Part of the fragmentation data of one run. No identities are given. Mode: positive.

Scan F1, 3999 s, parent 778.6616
40-100%: [184.0157]
10-40%: [185.0372 186.0893 392.3201 593.6779 654.6979]
0-10%: [539.5474 540.4671 743.6201 760.6899 761.8119]

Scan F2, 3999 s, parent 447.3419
40-100%: [141.1349 289.2397 307.2180]
10-40%: [148.9961 287.8637 429.4373 431.2178]
0-10%: [167.1577 233.1874 290.1010 319.2764 327.2364 343.1048 363.4358 367.0972 389.2188 391.3265 403.2776 405.2639 413.9469 415.0564 430.4601]

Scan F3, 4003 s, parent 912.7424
40-100%: [488.2677 575.2987 877.3182 894.0353]
10-40%: [245.1902 356.3945 574.4857 618.8049 620.9533 629.5481 632.7728 647.1639 656.8000 727.7137 810.9357 837.8969 838.7357 853.1705 854.0991 854.9326 856.5146 857.6184 858.9409 870.6238 879.0206 895.0363 895.9084 904.9487]

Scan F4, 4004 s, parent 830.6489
40-100%: [184.0712]
10-40%: [185.0747 689.6364]
0-10%: [186.0753]

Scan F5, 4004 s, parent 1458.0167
40-100%: [601.4753 604.6105 858.4083 1439.3319]
10-40%: [602.6212 605.8662 807.7723 813.5836 851.0555 853.4646 854.3821 859.4304 878.4385 879.7709 884.7438 885.4954 963.4485 980.4708 991.9246 1041.8696 1084.0520 1246.5425 1253.9750 1261.3287 1263.0613 1379.3179 1398.8098 1428.7308]

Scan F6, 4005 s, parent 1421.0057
40-100%: [1269.0254 1297.6982]
10-40%: [148.9823 247.0693 256.0201 277.2332 303.7575 307.3087 360.1521 400.9877 413.7119 437.9973 487.4743 760.0067 1268.2808 1380.0117 1418.8016]

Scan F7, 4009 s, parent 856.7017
40-100%: [183.9797 715.6356]
10-40%: [184.9702 603.2028 838.9277]
0-10%: [186.0751 401.2248 576.3139 594.7024 599.4391 600.6659 603.8660 626.7180 687.6281 756.5591 813.5967]

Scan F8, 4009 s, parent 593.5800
40-100%: [281.3017 337.2260]
10-40%: [113.0549 141.1196 155.1198 169.1530 183.2017 211.1548 225.2377 226.2484 239.2691 263.2646 297.3109 309.2623 319.3708 320.3628 575.7199]
0-10%: [137.1179 151.0382 165.1180 195.1592 218.8515 257.2533 280.2972 504.9147 527.7088 564.7496 580.2756]

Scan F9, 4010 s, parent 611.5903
40-100%: [593.5898 611.5931]
10-40%: [169.0708 202.0191 302.8472 369.4208 561.8838 565.2825 607.9793]
0-10%: [253.8194 341.2547 345.0895 359.8377 372.0097 491.1530 605.0290]

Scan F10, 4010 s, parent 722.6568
40-100%: [184.0711]
10-40%: [185.0746 186.0751]
0-10%: [339.2851]

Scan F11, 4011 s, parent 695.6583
40-100%: [356.3364 667.3868 677.8391 678.6627 679.4127]
10-40%: [163.0946 262.2696 349.2649 382.4492 441.4077 456.3499 457.4276 460.3765 471.4524 472.0760 474.2711 500.5422 518.5137 541.5373 545.3842 552.5914 597.1882 600.6273 650.6700 653.4054 660.4491 666.4127 685.2286]

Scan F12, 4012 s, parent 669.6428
40-100%: [651.6680]
10-40%: [283.3371 284.2926 311.2889 312.3641 387.3590 652.6372]
0-10%: [163.1311 325.2693 413.2777 421.2223 482.4711 510.5755 575.9879 586.3624 611.4146 612.3977 626.8955 634.5507 640.6458 649.5020 653.5231]

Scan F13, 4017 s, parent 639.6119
40-100%: [621.6348]
10-40%: [314.2761]
0-10%: [311.3600 313.3726 315.3250 369.3423 396.4511 397.4891 622.5351]

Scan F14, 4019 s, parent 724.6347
40-100%: [425.3497 451.4595 453.5065 549.5333 563.4729 627.6907 666.5753 682.5143 706.9531 724.6334]
10-40%: [284.2564 362.1909 364.2920 365.3796 439.4896 465.4001 468.3538 479.5438 535.6074 550.8470 564.5021 600.5707 605.6346 626.2937 639.6124 707.7974 708.6978]
0-10%: [467.2778]

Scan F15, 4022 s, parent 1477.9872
40-100%: [274.9658 601.5116 603.5269]
10-40%: [256.9556]
0-10%: [95.0845 109.1000 121.0998 135.1153 265.2494]

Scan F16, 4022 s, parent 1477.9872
40-100%: [875.5428 877.5298]
10-40%: [601.5689 603.6086 876.5734]
0-10%: [602.5559 857.4905 859.5886 878.4675]

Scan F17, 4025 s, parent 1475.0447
40-100%: [575.5359 854.4763 871.6185 872.4932 873.6433 874.5396 875.5111 876.3070 881.4142 882.7153 898.0667 899.5087 900.5764]
10-40%: [600.5835 601.6028 602.6488 603.6991 746.5580 853.4535 869.4138 902.6226 1021.7766 1057.2455 1219.9844 1220.9657 1395.4390 1425.8070 1463.0763]

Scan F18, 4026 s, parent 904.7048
40-100%: [184.1097 844.9983 845.8187]
10-40%: [285.1429 464.3967 520.6160 522.4023 576.5343 585.6016 621.3854 638.8018 650.9414 702.4359 709.3199 710.7406 721.7131 763.7261 783.9983 797.3175 846.6630 861.7510 887.9113]
0-10%: [233.2074 405.1879 741.6425 819.9814 876.1349 886.5801]

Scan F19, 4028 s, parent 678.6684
40-100%: [660.8074 661.5835]
0-10%: [184.1388]

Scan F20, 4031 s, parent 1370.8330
40-100%: [379.1542 823.4844 1271.0587 1313.1143 1342.5905 1352.8995 1354.3519 1362.7377]
10-40%: [389.0712 771.5500 810.7935 877.7911 917.6990 943.7122 965.1382 1000.5127 1001.7333 1017.9236 1061.0413 1074.9543 1220.8923 1228.9680 1273.9686 1286.7422 1312.0275 1327.0363 1337.5221 1341.7875]

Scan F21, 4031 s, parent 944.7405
40-100%: [467.5494 483.3170 551.4989 885.6638 926.8433]
10-40%: [465.1350 555.0767 562.3608 625.5439 627.7657 722.9542 760.9915 761.8995 828.7678 857.4547 868.8507 884.5958 902.0099 925.9264 927.9233]
0-10%: [545.5040 642.5236 688.6028 813.9370 845.4683 862.8389 881.6121 900.6699]

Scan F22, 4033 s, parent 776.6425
40-100%: [184.0238]
10-40%: [652.7825 748.2942 758.5858]
0-10%: [184.9615 386.3575 520.5184 538.5326 615.1013 634.7599 646.3499 712.7531 732.2224]

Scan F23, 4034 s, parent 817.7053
40-100%: [183.9682]
10-40%: [799.8392]
0-10%: [185.0661 186.0712 671.7751 693.5740]

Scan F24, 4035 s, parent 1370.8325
40-100%: [429.3082 443.4720 911.7433 1056.6439 1094.9807 1224.3411 1269.2427 1284.2682 1313.2493 1337.2158 1339.7482 1343.4998 1353.2382 1354.2457]
10-40%: [511.6003 549.6150 553.3947 591.7130 599.3710 806.8829 854.6040 936.8171 1103.4991 1181.8724 1260.9060 1284.9264 1311.6930 1325.8787]

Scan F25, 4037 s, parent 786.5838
40-100%: [184.0527]
10-40%: [505.2685 727.7937 728.7516 769.7579]
0-10%: [252.0347 392.3985 489.3454 516.4517 524.6072 530.3731 533.5885 534.4211 599.5181 640.4838 663.5186 688.3795 696.4410 705.6459 720.6667 768.0657 769.0043 770.4292]

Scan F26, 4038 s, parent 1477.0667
40-100%: [601.5897 875.5497 876.5452]
10-40%: [602.5790 873.5560 874.5632 877.5730]
0-10%: [603.6378 604.6665 857.6259 858.5900 878.6497 899.5209 901.6111]

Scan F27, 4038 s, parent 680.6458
40-100%: [662.6719]
10-40%: [294.3135 312.3220 368.3841]
0-10%: [156.2057 214.1214 284.2906 438.2855 441.6926 517.2592 550.3104 670.9888 672.9105]

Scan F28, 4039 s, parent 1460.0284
40-100%: [280.1700 839.6187 864.7170 867.6165 871.3949 875.6561 885.6044 904.4608 1246.3027 1321.6147 1390.8149 1440.2533]
10-40%: [761.7115 849.3676 859.9250 874.6407 939.0912 959.3328 1033.7279 1091.8047 1258.4934 1346.4062 1398.1521 1400.9309 1411.3499 1441.3036 1442.4586 1455.4298]

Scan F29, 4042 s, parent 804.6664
40-100%: [184.0247]
10-40%: [185.0118 186.0128]
0-10%: [619.7646 633.6221 663.8467 786.5377]

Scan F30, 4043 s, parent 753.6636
40-100%: [392.2956 393.2998 735.6846]
10-40%: [361.3259 362.3071 364.2553 365.3127 390.2831 612.6349 655.6403 695.5886 709.6099 710.6371 711.5905 734.8734 736.6135]
0-10%: [294.3581 389.2879 391.3618 467.4430 564.5959 578.6211 586.5558 693.5837 694.6442 697.6606 718.2002 737.4702]

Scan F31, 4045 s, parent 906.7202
40-100%: [183.9918 847.7869]
10-40%: [355.1287 429.1066 723.6295 783.7418 817.9835 847.1770 889.5419]
0-10%: [297.3281 401.0449 472.1291 505.3936 573.2621 578.8929 618.6967 648.6347 649.6952 696.1176 748.7360 782.5435 819.8146 848.7142 850.7008 863.6388 876.6351 887.8771 888.8987]

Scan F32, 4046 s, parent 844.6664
40-100%: [184.1482 593.2719 703.8942 806.8318 826.8737]
10-40%: [186.0380 263.2631 307.2783 339.0942 392.4366 520.7147 530.7726 531.6844 538.6285 591.5740 605.5301 633.2213 635.6299 649.3179 670.9746 675.3138 677.4159 712.1407 737.5270 785.6481 788.6215 789.7821 795.0305]

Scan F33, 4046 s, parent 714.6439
40-100%: [440.4237 441.4026 468.4613 469.4458 497.5016 524.5413 525.5441 553.5201]
10-40%: [439.4412 467.4988 495.4821 496.5112 523.5466 552.5740]
0-10%: [412.3684 551.5507 655.6021 696.6604]

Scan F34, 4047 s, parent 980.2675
40-100%: [149.0433 221.0818 225.0404 281.0483 299.0587 341.0145 355.0662 359.0246 415.0324]
10-40%: [167.0535 239.0921 285.0068 344.9732 400.9806 429.0838]
0-10%: [147.0639 207.0295 209.0098 227.0207 266.9968 295.0998 308.0021 310.0003 324.9806 326.9619 418.9912 474.9966]

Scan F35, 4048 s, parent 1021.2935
40-100%: [962.7354]
10-40%: [390.0389 961.6350 963.7338 1003.8308 1004.9083]
0-10%: [330.9233 502.2955 565.6545 605.3891 658.4825 720.1815 762.8057 765.6713 838.8123 839.8715 845.4952 868.9868 873.8116 899.7084 916.5785 932.5533 935.4817 964.9385 976.3185 986.8832 994.1167 1005.8783]

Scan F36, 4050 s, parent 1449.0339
40-100%: [849.6390 873.4750 875.5981 876.5918 1431.4553]
10-40%: [573.4885 574.5306 585.4507 620.6367 734.7740 837.6478 848.5912 850.6562 861.4309 909.5726 996.8977 1010.8921 1181.8195 1323.0466 1332.4078 1359.5272 1364.0349 1369.9413 1388.1642 1418.7201 1430.4215 1432.1232 1442.2528]

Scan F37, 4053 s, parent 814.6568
40-100%: [183.9782 797.7135]
10-40%: [392.3252 393.2977 476.3724 477.4692 494.5114 798.7173]
0-10%: [185.0154 365.2930 423.4229 424.3685 493.4758 626.6848 674.6813 756.3864]

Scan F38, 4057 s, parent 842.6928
40-100%: [184.0880]
10-40%: [600.6513]
0-10%: [476.2487 504.5906 562.4600 585.6627 589.3445 644.7247 718.7113 731.2632 754.6776 783.6428 797.1237 812.2908 817.4547 824.3284 824.9476]

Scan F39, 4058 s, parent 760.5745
40-100%: [183.9998]
0-10%: [496.3754 742.0154 743.0897]

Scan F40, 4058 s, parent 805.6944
40-100%: [184.0711]
10-40%: [185.0749 186.0754]
0-10%: [124.9985 146.9800 266.2796 352.1290 550.4313]

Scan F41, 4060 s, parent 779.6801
40-100%: [399.4298 444.3665 454.4101 471.0380 538.6228 543.7208 587.5199 655.7953 673.7526 719.4032 720.4135]
10-40%: [333.8799 343.6837 350.1358 412.7699 464.1985 464.8874 509.5145 612.3674 663.4652 714.2343]

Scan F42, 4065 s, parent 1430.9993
40-100%: [579.4830 852.9624 853.5636 854.5260 1149.9465 1290.9828 1371.5099 1372.2906 1413.5417]
10-40%: [624.5615 792.7860 827.4895 831.5665 837.3976 840.8887 852.1658 855.6570 938.8228 1056.9814 1079.2833 1123.8298 1225.5713 1246.2399 1282.1469 1287.0627 1337.2734 1396.6821 1399.6013]

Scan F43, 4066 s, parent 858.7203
40-100%: [184.0535 717.6462]
10-40%: [185.0755 575.6002 576.6021 601.5983]
0-10%: [186.0666 585.5853 593.7515 594.5485 673.7236 799.6780 815.7933 840.2786 840.9487 841.8301]

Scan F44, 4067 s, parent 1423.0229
40-100%: [140.0101 212.1478 274.9626 390.1373 400.0065 701.5239 861.1637 1020.6620 1268.7561 1297.4399]
10-40%: [115.9597]

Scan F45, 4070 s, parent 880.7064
40-100%: [183.9861 821.7010 837.6582]
10-40%: [739.7637 820.6929]
0-10%: [697.7699 862.8691]

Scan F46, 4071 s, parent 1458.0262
40-100%: [578.5917 852.8151 878.7262 1136.6295 1440.5111]
10-40%: [605.7581 609.8499 687.5650 805.6758 854.5634 855.5736 879.6516 880.5386 883.5304 995.1377 1028.6752 1159.9156 1186.8945 1379.4268 1396.3145 1397.3165 1399.9948 1421.5745 1425.7485 1439.4907 1441.6946]
0-10%: [1123.7096 1283.7992]

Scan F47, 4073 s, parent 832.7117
40-100%: [183.9886 691.7058]
10-40%: [184.9799 691.0277 814.8167]
0-10%: [185.8910 576.5913 647.6777 649.7078 689.7223 773.6721 815.8444]

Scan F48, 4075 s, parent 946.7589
40-100%: [491.3911 742.6646 759.7014 886.6885 887.7648 928.7529 929.7395]
10-40%: [493.5155 507.5140 519.4573 574.6648 599.4627 601.6008 615.6133 617.6519 647.8832 673.9851 761.6646 769.8594 771.3223 787.7286 788.8169 790.7585 846.7266 910.2490 912.2020 912.8654 927.9373]

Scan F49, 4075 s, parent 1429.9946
40-100%: [577.6658 851.6356 852.6332 853.6041]
10-40%: [578.7416 579.6019 1412.5322]
0-10%: [574.5966 575.4985 697.6395 824.6259 825.5779 826.3956 833.5830 834.7048 850.8757 854.5669 877.5129 1049.9141 1115.0625 1239.3387 1249.6598 1288.3326 1295.4209 1314.4160 1368.2902 1370.4617 1400.9231]

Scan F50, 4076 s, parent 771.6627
40-100%: [712.6978]
10-40%: [184.0966 287.1773 458.5174 459.7854 488.4815 489.4591 491.4415 515.4606 627.6036 711.5891 714.5927 729.7518 737.3781 752.3099 753.8589 754.9148 762.8016]
0-10%: [235.1785 249.1921 323.3426 467.4584 490.4150 588.6309 600.6710 679.8756 713.4830 727.8325]

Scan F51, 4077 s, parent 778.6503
40-100%: [654.7258]
10-40%: [184.0844 185.0605 186.1734 469.6601 479.5338 507.3997 522.5811 535.5903 540.5183 743.7351 760.8226 761.9435]
0-10%: [353.3424 505.2281 532.6790 561.5813 575.5945 603.9075 630.6804 634.1713 656.2866 720.7650 735.7607 750.4453 753.2786 755.4363 756.6677]

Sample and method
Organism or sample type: Homo sapiens
Instrument: LTQ Orbitrap Velos
Preparation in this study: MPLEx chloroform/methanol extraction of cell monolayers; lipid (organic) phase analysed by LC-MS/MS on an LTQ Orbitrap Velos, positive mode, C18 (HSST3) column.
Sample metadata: treatment: pandemic H1N1 influenza virus (Cal04); extract: MPLEx chloroform/methanol, organic phase (lipids); material: cultured lung cells, lipid extract; method: lipidomics LC-MS/MS, positive mode, C18 column, LTQ Orbitrap Velos; time: 24 h; strain: Calu-3
Dataset: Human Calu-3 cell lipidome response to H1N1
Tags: omics, lipidomics, H7N9
Repository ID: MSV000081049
